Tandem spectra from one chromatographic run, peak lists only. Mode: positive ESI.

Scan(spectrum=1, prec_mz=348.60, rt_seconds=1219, mass_to_charge=[98.982, 164.917, 164.919, 164.922, 192.101, 203.053, 210.109, 324.324, 326.963, 327.067, 327.072, 327.078, 327.083, 328.086], i=[25, 37, 37, 28, 26, 27, 100, 26, 27, 45, 75, 68, 74, 25])

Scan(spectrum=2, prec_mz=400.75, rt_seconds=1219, mass_to_charge=[109.101, 164.913, 164.922, 180.895, 186.910, 283.263, 311.293, 312.297, 327.083, 377.233, 385.291, 391.239, 392.253, 399.187], i=[16, 37, 42, 21, 20, 46, 100, 29, 17, 18, 27, 68, 16, 17])

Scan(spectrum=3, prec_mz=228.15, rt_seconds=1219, mass_to_charge=[55.053, 57.069, 67.052, 69.069, 77.036, 77.038, 79.052, 81.069, 91.052, 93.067, 95.084, 109.098, 119.082, 215.126], i=[100, 93, 43, 42, 45, 42, 45, 52, 54, 64, 45, 49, 46, 50])

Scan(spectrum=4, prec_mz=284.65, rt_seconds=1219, mass_to_charge=[57.066, 57.070, 67.052, 69.068, 71.086, 89.056, 89.058, 109.097, 164.919, 201.042, 201.046, 266.996, 279.087, 279.092], i=[47, 99, 40, 44, 51, 59, 51, 44, 67, 75, 100, 41, 81, 58])

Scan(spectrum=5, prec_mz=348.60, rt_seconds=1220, mass_to_charge=[98.981, 164.917, 164.922, 164.926, 210.107, 210.111, 211.109, 324.326, 326.964, 327.065, 327.075, 327.083, 328.079, 340.358], i=[17, 28, 25, 17, 99, 100, 17, 22, 19, 21, 56, 49, 17, 18])

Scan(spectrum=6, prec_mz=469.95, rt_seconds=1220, mass_to_charge=[133.080, 133.085, 164.919, 180.887, 180.891, 283.176, 443.200, 443.318, 445.295, 457.322, 459.170, 459.176, 459.185, 459.191], i=[39, 55, 100, 48, 38, 58, 70, 39, 37, 39, 56, 53, 78, 39])

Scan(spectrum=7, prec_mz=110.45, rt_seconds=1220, mass_to_charge=[51.022, 55.053, 58.064, 59.072, 62.927, 65.037, 65.039, 67.052, 77.037, 79.052, 80.971, 80.973, 91.054, 93.043], i=[17, 43, 100, 29, 43, 31, 20, 31, 29, 25, 16, 15, 28, 13])

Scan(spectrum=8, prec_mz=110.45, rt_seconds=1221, mass_to_charge=[51.022, 55.052, 58.064, 59.071, 62.927, 65.037, 67.053, 77.037, 79.052, 80.972, 80.975, 91.053, 93.042, 93.046], i=[19, 55, 100, 30, 36, 32, 40, 31, 30, 16, 14, 28, 16, 10])

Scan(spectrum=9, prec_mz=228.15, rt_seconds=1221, mass_to_charge=[55.052, 57.068, 77.037, 79.053, 81.069, 91.051, 93.067, 93.070, 95.087, 105.067, 121.100, 155.069, 215.122, 215.128], i=[69, 100, 66, 35, 37, 57, 52, 49, 39, 49, 37, 37, 35, 35])

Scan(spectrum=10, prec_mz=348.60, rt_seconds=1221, mass_to_charge=[95.084, 98.983, 164.917, 164.922, 203.049, 203.051, 210.109, 210.119, 324.329, 324.334, 326.961, 327.065, 327.078, 327.088], i=[22, 22, 29, 23, 19, 19, 100, 22, 27, 22, 25, 27, 50, 24])

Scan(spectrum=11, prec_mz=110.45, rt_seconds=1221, mass_to_charge=[51.022, 55.052, 58.064, 59.072, 62.927, 65.037, 67.052, 77.037, 79.053, 80.971, 80.973, 91.053, 93.043, 93.046], i=[18, 46, 100, 28, 44, 31, 38, 36, 27, 18, 20, 37, 14, 13])

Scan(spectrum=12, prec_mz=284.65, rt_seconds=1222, mass_to_charge=[55.051, 57.069, 67.053, 69.067, 81.068, 89.058, 105.066, 109.101, 119.084, 149.019, 164.917, 164.921, 201.044, 266.998], i=[46, 59, 44, 47, 49, 100, 44, 67, 44, 43, 50, 53, 81, 53])

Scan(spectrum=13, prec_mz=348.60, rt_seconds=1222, mass_to_charge=[164.921, 192.097, 203.051, 210.109, 210.113, 324.324, 324.331, 326.953, 327.067, 327.078, 327.083, 327.090, 327.964, 340.351], i=[28, 32, 22, 100, 89, 26, 22, 20, 43, 80, 48, 27, 26, 23])

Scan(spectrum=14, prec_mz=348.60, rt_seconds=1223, mass_to_charge=[98.983, 164.917, 164.922, 192.099, 203.051, 210.109, 210.115, 324.319, 327.065, 327.075, 327.090, 328.076, 328.086, 332.326], i=[29, 26, 29, 37, 27, 100, 46, 31, 26, 61, 21, 24, 22, 21])

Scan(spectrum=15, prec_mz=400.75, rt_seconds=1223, mass_to_charge=[133.083, 164.915, 164.921, 177.110, 283.258, 283.263, 283.270, 311.286, 311.296, 311.301, 312.295, 327.080, 391.239, 391.244], i=[27, 42, 42, 21, 50, 40, 30, 62, 100, 44, 34, 26, 33, 28])

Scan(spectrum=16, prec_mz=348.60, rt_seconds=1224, mass_to_charge=[57.068, 91.053, 164.917, 164.921, 192.097, 203.051, 210.105, 210.111, 326.964, 327.076, 328.077, 330.333, 340.367, 341.263], i=[23, 24, 36, 39, 34, 30, 99, 100, 26, 70, 36, 26, 24, 28])

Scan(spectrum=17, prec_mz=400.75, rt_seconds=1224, mass_to_charge=[89.057, 133.082, 164.917, 164.921, 283.252, 283.259, 283.266, 311.286, 311.294, 312.298, 391.234, 391.242, 391.247, 399.170], i=[35, 20, 44, 40, 21, 56, 48, 56, 100, 20, 37, 58, 34, 24])

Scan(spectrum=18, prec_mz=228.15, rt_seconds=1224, mass_to_charge=[55.052, 57.068, 60.041, 60.044, 67.053, 77.036, 77.038, 79.052, 81.067, 91.053, 93.068, 95.084, 105.067, 119.084], i=[100, 97, 44, 44, 43, 49, 57, 49, 47, 53, 93, 48, 43, 55])

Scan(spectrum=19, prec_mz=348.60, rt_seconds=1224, mass_to_charge=[57.067, 69.068, 98.982, 164.914, 164.919, 192.093, 192.101, 210.107, 210.111, 327.076, 327.081, 327.086, 328.079, 340.356], i=[21, 21, 22, 32, 45, 27, 27, 100, 72, 94, 54, 26, 27, 21])

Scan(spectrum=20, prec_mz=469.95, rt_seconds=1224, mass_to_charge=[89.056, 133.082, 149.023, 164.917, 184.882, 443.194, 443.224, 443.330, 445.292, 447.294, 451.317, 457.331, 459.179, 460.185], i=[42, 20, 19, 68, 23, 55, 26, 27, 36, 22, 21, 26, 100, 26])

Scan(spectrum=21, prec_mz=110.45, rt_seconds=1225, mass_to_charge=[51.022, 53.037, 55.053, 58.064, 59.072, 62.927, 65.036, 65.038, 67.052, 77.037, 79.052, 80.972, 91.053, 93.043], i=[15, 11, 43, 100, 34, 42, 26, 32, 43, 30, 23, 22, 26, 19])

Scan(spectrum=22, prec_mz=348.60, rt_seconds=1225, mass_to_charge=[57.066, 98.982, 164.915, 164.919, 164.923, 203.045, 210.105, 210.109, 324.327, 326.959, 326.966, 327.073, 327.078, 328.077], i=[19, 27, 29, 25, 21, 21, 87, 100, 23, 27, 19, 46, 58, 24])

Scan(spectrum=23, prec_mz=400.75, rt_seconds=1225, mass_to_charge=[57.070, 89.058, 133.084, 164.917, 186.909, 283.261, 311.296, 312.295, 327.083, 376.313, 385.289, 391.234, 391.245, 392.248], i=[26, 29, 24, 40, 20, 39, 100, 25, 15, 17, 17, 45, 43, 14])

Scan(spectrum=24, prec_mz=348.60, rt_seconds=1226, mass_to_charge=[57.069, 91.053, 98.986, 109.100, 164.915, 192.095, 192.099, 210.107, 210.113, 324.322, 326.964, 327.073, 327.081, 328.082], i=[34, 29, 31, 34, 27, 33, 30, 100, 82, 28, 28, 71, 76, 29])

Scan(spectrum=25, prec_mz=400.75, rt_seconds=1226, mass_to_charge=[89.057, 109.097, 133.085, 164.919, 180.887, 186.909, 283.261, 309.286, 311.294, 312.295, 385.232, 385.287, 391.242, 392.248], i=[20, 17, 18, 50, 22, 17, 58, 21, 87, 25, 19, 31, 100, 33])

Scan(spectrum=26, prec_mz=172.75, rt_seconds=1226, mass_to_charge=[55.052, 57.068, 62.926, 67.053, 77.036, 79.052, 81.067, 81.069, 83.084, 91.053, 93.066, 105.067, 107.048, 109.098], i=[74, 14, 15, 100, 20, 28, 24, 20, 13, 29, 15, 13, 13, 26])

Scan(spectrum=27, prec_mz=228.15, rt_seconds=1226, mass_to_charge=[55.052, 57.068, 67.051, 69.067, 77.036, 77.038, 79.052, 81.068, 91.053, 93.069, 95.085, 105.067, 105.070, 215.124], i=[99, 79, 46, 42, 57, 51, 72, 57, 50, 100, 42, 42, 53, 49])

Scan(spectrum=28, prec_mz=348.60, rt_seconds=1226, mass_to_charge=[91.053, 98.982, 164.915, 164.923, 164.926, 192.097, 210.107, 210.111, 268.298, 327.073, 327.078, 328.079, 328.084, 340.351], i=[30, 26, 22, 22, 20, 22, 100, 57, 29, 48, 61, 27, 22, 21])

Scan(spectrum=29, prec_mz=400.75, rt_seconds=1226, mass_to_charge=[164.919, 164.924, 283.259, 283.271, 311.289, 311.301, 385.281, 385.289, 385.295, 391.239, 391.245, 391.250, 391.256, 392.245], i=[61, 28, 72, 30, 100, 84, 28, 53, 36, 69, 80, 58, 36, 25])

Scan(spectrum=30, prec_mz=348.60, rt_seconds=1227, mass_to_charge=[58.064, 91.053, 164.915, 164.919, 203.051, 210.107, 210.111, 268.298, 324.324, 327.071, 327.078, 327.086, 328.082, 341.258], i=[31, 30, 30, 33, 25, 100, 85, 30, 25, 60, 73, 41, 28, 26])

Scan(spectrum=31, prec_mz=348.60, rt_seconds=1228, mass_to_charge=[57.068, 91.053, 164.917, 210.107, 210.111, 268.298, 324.324, 327.068, 327.078, 327.083, 327.088, 340.356, 341.258, 341.266], i=[32, 37, 43, 100, 91, 31, 33, 38, 88, 61, 33, 41, 32, 44])

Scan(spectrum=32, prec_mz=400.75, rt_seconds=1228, mass_to_charge=[89.057, 164.921, 180.891, 186.912, 283.261, 283.266, 283.271, 311.291, 311.296, 385.281, 385.289, 385.295, 391.239, 391.250], i=[39, 58, 38, 39, 74, 58, 56, 100, 98, 49, 76, 49, 84, 77])

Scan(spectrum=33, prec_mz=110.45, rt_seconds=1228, mass_to_charge=[51.022, 55.053, 58.064, 59.071, 62.927, 65.036, 67.053, 77.037, 79.052, 80.971, 80.973, 91.053, 93.043, 93.046], i=[16, 47, 100, 29, 47, 29, 32, 35, 26, 17, 21, 28, 17, 15])

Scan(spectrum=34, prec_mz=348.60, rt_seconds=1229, mass_to_charge=[57.068, 89.058, 91.053, 98.982, 98.985, 164.915, 164.923, 210.107, 268.296, 324.322, 327.076, 327.081, 341.261, 341.268], i=[45, 41, 33, 46, 45, 35, 35, 100, 32, 32, 58, 58, 40, 45])

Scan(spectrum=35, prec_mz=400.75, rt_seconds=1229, mass_to_charge=[57.069, 71.084, 71.088, 85.101, 89.058, 133.087, 149.023, 177.110, 195.119, 239.150, 283.261, 311.294, 385.298, 391.234], i=[38, 31, 15, 19, 100, 45, 30, 16, 16, 16, 18, 39, 26, 17])

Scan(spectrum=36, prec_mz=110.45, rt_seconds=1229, mass_to_charge=[51.022, 55.053, 58.064, 59.072, 62.928, 64.925, 65.037, 67.053, 77.038, 79.053, 80.972, 81.069, 91.054, 93.043], i=[19, 51, 100, 29, 43, 17, 33, 37, 26, 30, 18, 11, 38, 19])

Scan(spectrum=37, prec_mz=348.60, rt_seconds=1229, mass_to_charge=[57.069, 89.057, 89.060, 91.051, 98.979, 98.980, 98.983, 164.921, 210.109, 327.073, 327.080, 327.088, 341.260, 341.265], i=[41, 44, 35, 33, 35, 35, 30, 39, 100, 58, 50, 28, 56, 60])

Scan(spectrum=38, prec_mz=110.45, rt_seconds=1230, mass_to_charge=[51.022, 55.053, 58.064, 59.071, 59.073, 62.927, 65.037, 66.033, 67.053, 77.037, 79.052, 80.972, 91.051, 93.043], i=[14, 52, 100, 22, 23, 50, 30, 11, 33, 27, 24, 20, 26, 12])

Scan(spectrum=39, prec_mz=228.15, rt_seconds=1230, mass_to_charge=[55.052, 55.054, 57.068, 67.052, 69.068, 77.037, 79.053, 81.067, 81.069, 91.054, 93.067, 95.084, 111.042, 155.067], i=[95, 96, 100, 90, 56, 86, 70, 63, 77, 59, 84, 73, 66, 63])

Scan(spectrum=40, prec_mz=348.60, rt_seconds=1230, mass_to_charge=[91.051, 91.055, 164.919, 192.093, 192.097, 210.102, 210.107, 211.111, 268.298, 327.062, 327.075, 341.252, 341.265, 341.276], i=[32, 41, 31, 25, 32, 61, 100, 33, 26, 25, 66, 36, 81, 46])

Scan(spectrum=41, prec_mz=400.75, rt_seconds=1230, mass_to_charge=[164.913, 164.917, 164.922, 283.254, 283.263, 311.291, 311.298, 385.272, 385.289, 385.297, 386.290, 386.303, 391.241, 391.250], i=[26, 41, 36, 35, 43, 100, 71, 22, 79, 59, 21, 21, 40, 27])

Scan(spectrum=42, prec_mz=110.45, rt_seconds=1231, mass_to_charge=[51.022, 53.037, 55.049, 55.053, 58.064, 59.072, 62.927, 65.037, 67.053, 77.037, 79.053, 80.971, 91.053, 93.042], i=[21, 9, 12, 51, 100, 23, 41, 23, 33, 29, 26, 19, 29, 17])

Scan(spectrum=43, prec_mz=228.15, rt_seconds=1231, mass_to_charge=[55.051, 55.053, 57.068, 77.037, 77.039, 79.050, 79.052, 91.053, 93.068, 93.070, 107.046, 107.083, 120.055, 215.124], i=[62, 89, 100, 55, 66, 60, 76, 61, 90, 61, 52, 59, 61, 73])

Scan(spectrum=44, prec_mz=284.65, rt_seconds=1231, mass_to_charge=[55.052, 57.068, 57.070, 67.052, 67.054, 69.068, 71.083, 81.068, 164.923, 201.042, 201.046, 201.052, 279.088, 279.097], i=[66, 89, 100, 68, 49, 63, 49, 56, 54, 88, 84, 45, 47, 82])

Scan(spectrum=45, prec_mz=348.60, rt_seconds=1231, mass_to_charge=[57.068, 73.045, 109.098, 164.919, 192.097, 210.107, 210.113, 327.073, 327.078, 341.253, 341.258, 341.263, 341.271, 341.284], i=[29, 23, 23, 24, 23, 100, 59, 52, 49, 35, 65, 81, 88, 21])

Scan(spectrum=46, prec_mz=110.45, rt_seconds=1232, mass_to_charge=[51.022, 55.053, 58.064, 59.072, 62.927, 65.036, 67.053, 77.036, 79.053, 80.973, 81.068, 91.053, 93.043, 93.046], i=[16, 52, 100, 32, 31, 28, 39, 29, 23, 24, 12, 39, 15, 12])

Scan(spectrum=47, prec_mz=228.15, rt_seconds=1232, mass_to_charge=[55.053, 57.068, 67.053, 69.069, 77.037, 79.052, 81.068, 81.071, 91.050, 91.053, 93.066, 95.083, 107.048, 215.126], i=[85, 100, 57, 51, 73, 59, 50, 53, 60, 53, 73, 74, 60, 54])

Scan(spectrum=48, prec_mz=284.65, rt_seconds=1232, mass_to_charge=[55.051, 57.065, 57.070, 67.054, 69.069, 89.058, 95.084, 121.097, 164.917, 164.921, 201.044, 267.001, 279.090, 279.097], i=[69, 52, 100, 49, 68, 55, 51, 61, 63, 53, 64, 48, 74, 75])

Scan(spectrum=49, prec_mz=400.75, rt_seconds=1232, mass_to_charge=[164.917, 164.921, 186.906, 283.259, 283.266, 311.294, 311.304, 385.270, 385.278, 385.284, 385.292, 386.287, 386.293, 391.245], i=[43, 39, 20, 32, 31, 71, 24, 25, 49, 77, 100, 23, 27, 22])

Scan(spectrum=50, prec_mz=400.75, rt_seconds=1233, mass_to_charge=[89.056, 164.919, 164.924, 283.261, 283.266, 311.289, 311.296, 385.273, 385.284, 385.292, 385.308, 386.290, 386.298, 391.250], i=[21, 38, 22, 59, 59, 61, 78, 22, 72, 100, 27, 37, 27, 24])

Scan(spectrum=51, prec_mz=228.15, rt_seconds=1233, mass_to_charge=[55.052, 57.068, 67.051, 69.069, 71.085, 77.037, 81.069, 91.053, 93.068, 93.070, 105.066, 119.081, 120.052, 215.124], i=[94, 100, 50, 51, 48, 67, 49, 73, 88, 63, 51, 50, 51, 52])

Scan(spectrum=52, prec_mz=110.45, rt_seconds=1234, mass_to_charge=[51.022, 55.053, 58.064, 59.071, 59.073, 62.929, 65.037, 67.053, 77.038, 79.052, 80.971, 81.068, 91.053, 93.043], i=[24, 62, 100, 26, 24, 49, 36, 48, 36, 32, 21, 17, 40, 20])

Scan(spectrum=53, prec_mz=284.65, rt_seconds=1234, mass_to_charge=[55.052, 57.068, 69.068, 71.084, 81.067, 89.057, 95.084, 164.915, 201.036, 201.044, 250.965, 266.994, 279.088, 279.097], i=[47, 65, 49, 43, 48, 44, 43, 45, 43, 91, 44, 44, 100, 47])

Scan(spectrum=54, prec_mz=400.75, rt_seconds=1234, mass_to_charge=[89.056, 164.917, 180.895, 184.889, 283.261, 311.291, 312.303, 385.237, 385.292, 386.293, 391.239, 391.256, 399.170, 399.187], i=[18, 40, 19, 20, 60, 87, 21, 16, 100, 23, 25, 19, 21, 20])

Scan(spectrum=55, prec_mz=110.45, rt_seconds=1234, mass_to_charge=[51.022, 55.053, 58.064, 59.072, 62.927, 64.925, 65.037, 67.053, 69.044, 77.037, 79.052, 80.971, 91.053, 93.043], i=[17, 51, 100, 25, 42, 12, 22, 35, 9, 25, 22, 21, 29, 16])

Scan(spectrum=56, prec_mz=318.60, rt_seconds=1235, mass_to_charge=[57.068, 109.098, 135.040, 135.044, 161.094, 165.045, 312.320, 312.327, 312.335, 312.350, 312.355, 312.362, 312.370, 313.363], i=[28, 26, 27, 26, 39, 100, 30, 29, 29, 29, 34, 47, 30, 27])

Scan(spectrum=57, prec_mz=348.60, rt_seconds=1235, mass_to_charge=[98.983, 109.100, 164.915, 164.919, 210.107, 210.111, 324.327, 326.964, 327.075, 327.083, 340.351, 341.258, 341.268, 342.267], i=[34, 27, 29, 32, 70, 86, 32, 27, 40, 41, 28, 100, 96, 36])

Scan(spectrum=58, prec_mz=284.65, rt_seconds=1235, mass_to_charge=[57.066, 57.068, 109.097, 109.101, 113.054, 113.057, 113.060, 164.922, 181.099, 201.040, 201.044, 201.050, 207.112, 279.090], i=[54, 72, 49, 39, 46, 49, 45, 43, 47, 63, 75, 100, 41, 68])

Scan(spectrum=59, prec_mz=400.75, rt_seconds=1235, mass_to_charge=[89.057, 109.098, 164.917, 180.900, 184.883, 283.256, 301.146, 311.294, 312.293, 327.080, 365.190, 385.289, 391.239, 399.181], i=[23, 23, 43, 22, 20, 43, 22, 83, 24, 22, 43, 100, 24, 25])

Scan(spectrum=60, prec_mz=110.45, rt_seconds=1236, mass_to_charge=[51.021, 55.053, 58.065, 59.072, 62.929, 65.035, 65.037, 67.053, 77.037, 79.052, 80.971, 80.973, 91.053, 93.046], i=[19, 53, 100, 28, 49, 25, 32, 37, 33, 29, 22, 23, 43, 15])

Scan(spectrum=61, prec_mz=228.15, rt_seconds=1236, mass_to_charge=[55.052, 57.067, 57.069, 69.068, 77.037, 79.052, 79.055, 81.067, 91.051, 91.055, 93.069, 105.070, 107.084, 215.126], i=[74, 100, 100, 51, 60, 59, 56, 50, 75, 42, 80, 48, 51, 45])

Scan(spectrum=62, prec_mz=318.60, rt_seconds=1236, mass_to_charge=[57.068, 98.981, 135.039, 161.091, 161.094, 165.045, 165.051, 311.291, 312.325, 312.330, 312.335, 312.355, 312.360, 313.373], i=[19, 17, 16, 18, 19, 100, 51, 16, 18, 18, 25, 26, 23, 17])

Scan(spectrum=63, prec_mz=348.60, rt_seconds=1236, mass_to_charge=[98.982, 164.919, 192.097, 210.109, 210.115, 210.121, 324.324, 327.081, 335.124, 340.359, 341.250, 341.255, 341.266, 341.271], i=[31, 28, 30, 100, 51, 27, 36, 61, 30, 27, 32, 43, 87, 64])

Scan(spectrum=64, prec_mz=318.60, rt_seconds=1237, mass_to_charge=[57.068, 95.083, 161.091, 161.096, 161.100, 165.045, 165.049, 223.130, 303.147, 311.291, 312.327, 312.335, 312.350, 312.360], i=[19, 17, 20, 23, 19, 100, 92, 18, 20, 18, 20, 19, 19, 32])

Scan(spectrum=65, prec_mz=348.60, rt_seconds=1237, mass_to_charge=[57.067, 98.983, 107.083, 164.919, 192.091, 203.053, 210.109, 324.327, 326.971, 327.081, 331.212, 340.354, 341.266, 342.257], i=[33, 28, 24, 38, 23, 30, 100, 21, 26, 86, 29, 28, 81, 24])

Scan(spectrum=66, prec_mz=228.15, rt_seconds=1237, mass_to_charge=[55.052, 57.067, 57.069, 77.038, 79.052, 81.069, 91.051, 93.066, 93.070, 95.085, 105.067, 105.069, 119.085, 215.122], i=[92, 95, 100, 79, 74, 65, 87, 68, 80, 78, 60, 60, 61, 84])

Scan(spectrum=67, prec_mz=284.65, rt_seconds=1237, mass_to_charge=[57.068, 83.086, 89.057, 113.057, 119.088, 164.921, 181.101, 201.044, 201.048, 250.969, 266.996, 279.090, 279.095, 279.099], i=[93, 58, 47, 47, 52, 77, 54, 100, 83, 50, 49, 59, 72, 48])

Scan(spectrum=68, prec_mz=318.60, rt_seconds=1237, mass_to_charge=[69.068, 109.100, 125.058, 161.094, 165.045, 165.049, 165.056, 166.053, 205.040, 303.152, 312.325, 312.355, 312.362, 312.367], i=[16, 17, 18, 18, 100, 95, 25, 22, 17, 16, 21, 17, 26, 24])

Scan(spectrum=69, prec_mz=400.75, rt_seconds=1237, mass_to_charge=[57.068, 89.058, 164.921, 180.897, 281.134, 283.263, 301.134, 311.294, 312.300, 327.073, 365.195, 385.297, 393.263, 399.176], i=[20, 20, 40, 19, 25, 69, 24, 100, 26, 24, 76, 30, 22, 28])

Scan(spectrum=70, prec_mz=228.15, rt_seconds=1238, mass_to_charge=[55.052, 57.068, 67.053, 77.036, 79.053, 81.067, 83.047, 91.051, 93.067, 105.067, 111.042, 119.082, 215.124, 215.128], i=[100, 93, 58, 61, 71, 57, 53, 65, 99, 54, 59, 50, 78, 55])

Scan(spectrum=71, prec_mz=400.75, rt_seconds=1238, mass_to_charge=[109.100, 164.919, 180.889, 186.910, 281.125, 283.261, 301.141, 311.294, 327.075, 365.195, 385.300, 391.239, 399.179], i=[26, 100, 30, 29, 27, 94, 64, 94, 36, 80, 48, 32, 27])

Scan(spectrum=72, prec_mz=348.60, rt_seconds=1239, mass_to_charge=[98.982, 164.915, 164.923, 203.055, 210.097, 210.103, 210.109, 327.068, 327.075, 327.080, 327.086, 328.084, 340.361, 341.268], i=[33, 32, 32, 28, 26, 63, 91, 29, 100, 75, 36, 30, 28, 30])

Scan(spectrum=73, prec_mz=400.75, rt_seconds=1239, mass_to_charge=[164.913, 164.917, 186.906, 281.139, 283.263, 301.136, 311.291, 311.299, 312.295, 327.075, 365.187, 365.192, 365.206, 385.286], i=[30, 66, 31, 29, 65, 27, 74, 100, 31, 26, 55, 67, 32, 30])

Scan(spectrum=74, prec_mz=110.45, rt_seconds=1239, mass_to_charge=[51.022, 55.052, 58.064, 59.071, 59.073, 62.927, 65.037, 67.053, 77.037, 79.052, 80.973, 81.068, 91.053, 93.043], i=[21, 61, 100, 29, 27, 47, 39, 41, 29, 31, 25, 15, 37, 20])

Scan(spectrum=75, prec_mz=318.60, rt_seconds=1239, mass_to_charge=[57.068, 109.100, 135.042, 135.045, 161.094, 165.045, 165.049, 303.157, 311.289, 312.320, 312.325, 312.357, 312.362, 312.372], i=[21, 29, 22, 18, 40, 99, 100, 24, 18, 22, 38, 46, 45, 28])

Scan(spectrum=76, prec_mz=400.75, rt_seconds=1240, mass_to_charge=[164.923, 180.895, 184.889, 186.914, 283.263, 284.261, 301.141, 311.294, 312.300, 327.086, 365.200, 385.297, 391.233, 391.245], i=[45, 19, 22, 18, 52, 19, 25, 100, 22, 21, 38, 24, 26, 22])

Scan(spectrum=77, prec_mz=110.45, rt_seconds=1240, mass_to_charge=[51.021, 55.053, 58.064, 59.071, 59.073, 62.927, 65.037, 67.052, 77.036, 77.038, 79.053, 80.972, 91.054, 93.043], i=[18, 58, 100, 29, 23, 47, 33, 41, 25, 30, 29, 23, 37, 17])

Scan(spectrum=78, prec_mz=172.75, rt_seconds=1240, mass_to_charge=[55.053, 57.067, 57.069, 62.927, 67.053, 77.037, 79.053, 81.069, 91.051, 93.069, 95.084, 105.068, 109.099, 135.040], i=[88, 20, 19, 17, 100, 25, 30, 21, 31, 22, 13, 15, 29, 14])

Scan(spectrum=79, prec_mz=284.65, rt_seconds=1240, mass_to_charge=[57.069, 71.085, 81.068, 83.085, 89.057, 95.084, 107.084, 109.098, 164.917, 201.044, 201.048, 279.087, 279.094, 279.099], i=[100, 84, 45, 48, 46, 44, 57, 51, 61, 81, 94, 62, 85, 51])

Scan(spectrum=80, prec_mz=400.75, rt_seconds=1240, mass_to_charge=[89.058, 164.913, 164.921, 164.924, 164.930, 283.254, 283.261, 283.268, 283.275, 311.291, 311.298, 365.195, 372.349, 385.289], i=[26, 29, 42, 31, 29, 24, 46, 31, 29, 100, 85, 49, 24, 31])

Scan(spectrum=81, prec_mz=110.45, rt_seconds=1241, mass_to_charge=[51.020, 51.022, 55.053, 58.064, 59.071, 62.928, 64.926, 65.037, 67.053, 77.037, 79.052, 80.972, 91.051, 93.043], i=[17, 19, 63, 100, 28, 43, 12, 36, 44, 33, 28, 26, 37, 25])

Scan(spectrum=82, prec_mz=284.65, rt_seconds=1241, mass_to_charge=[57.066, 57.068, 57.070, 60.079, 69.066, 107.081, 109.097, 109.101, 121.097, 164.922, 201.042, 279.085, 279.090, 279.097], i=[41, 95, 64, 46, 39, 38, 39, 38, 36, 37, 100, 53, 51, 39])

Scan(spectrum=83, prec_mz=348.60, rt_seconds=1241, mass_to_charge=[98.980, 105.030, 164.919, 192.095, 210.096, 210.102, 210.109, 324.321, 326.961, 327.068, 327.078, 328.076, 331.206, 341.263], i=[23, 25, 33, 28, 28, 55, 100, 31, 24, 42, 70, 23, 22, 34])

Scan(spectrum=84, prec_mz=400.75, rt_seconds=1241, mass_to_charge=[149.023, 164.917, 180.897, 283.261, 301.136, 311.291, 312.295, 327.070, 365.195, 385.289, 385.308, 391.230, 399.170, 399.203], i=[30, 83, 22, 58, 25, 100, 30, 21, 34, 20, 26, 29, 24, 27])

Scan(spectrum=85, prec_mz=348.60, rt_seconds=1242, mass_to_charge=[164.919, 203.049, 203.055, 210.107, 210.111, 211.107, 324.322, 324.332, 326.961, 327.068, 327.076, 327.081, 328.082, 341.258], i=[34, 23, 20, 87, 100, 20, 21, 19, 20, 33, 70, 54, 20, 25])

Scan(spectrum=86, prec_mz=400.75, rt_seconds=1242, mass_to_charge=[109.100, 149.024, 164.919, 180.893, 184.887, 283.259, 284.262, 301.134, 311.296, 312.300, 327.076, 365.193, 385.287, 399.176], i=[34, 42, 65, 40, 27, 90, 33, 36, 100, 34, 36, 33, 28, 28])

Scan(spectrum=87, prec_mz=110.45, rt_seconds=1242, mass_to_charge=[51.022, 55.052, 58.064, 59.071, 59.073, 62.927, 65.037, 67.052, 77.037, 79.052, 80.972, 91.053, 93.043, 93.046], i=[15, 52, 100, 25, 27, 40, 29, 39, 33, 29, 20, 39, 15, 16])

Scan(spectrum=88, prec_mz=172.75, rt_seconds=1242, mass_to_charge=[55.053, 57.067, 62.927, 65.037, 67.053, 69.068, 77.038, 79.053, 81.067, 81.069, 91.053, 93.068, 107.084, 109.098], i=[83, 15, 16, 13, 100, 15, 19, 31, 21, 21, 31, 14, 12, 23])

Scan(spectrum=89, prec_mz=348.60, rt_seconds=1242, mass_to_charge=[164.915, 164.919, 192.095, 192.099, 203.049, 210.107, 210.111, 324.322, 326.964, 327.068, 327.078, 328.082, 340.349, 341.266], i=[38, 37, 24, 24, 38, 100, 85, 28, 24, 35, 73, 37, 23, 20])

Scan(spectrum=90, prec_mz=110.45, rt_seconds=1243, mass_to_charge=[51.021, 55.052, 58.064, 59.069, 59.071, 62.927, 64.925, 65.036, 67.052, 77.038, 79.052, 80.972, 91.052, 93.042], i=[17, 50, 100, 15, 28, 45, 11, 33, 35, 26, 30, 26, 39, 16])

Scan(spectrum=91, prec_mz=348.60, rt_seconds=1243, mass_to_charge=[57.067, 57.069, 98.981, 164.917, 164.921, 192.101, 203.049, 210.109, 324.324, 326.964, 327.075, 327.080, 328.079, 341.263], i=[29, 31, 29, 25, 31, 29, 27, 100, 26, 25, 67, 59, 28, 29])

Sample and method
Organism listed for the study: Water
Method: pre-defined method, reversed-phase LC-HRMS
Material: river water passive sampler extract
Keywords: Network
Repository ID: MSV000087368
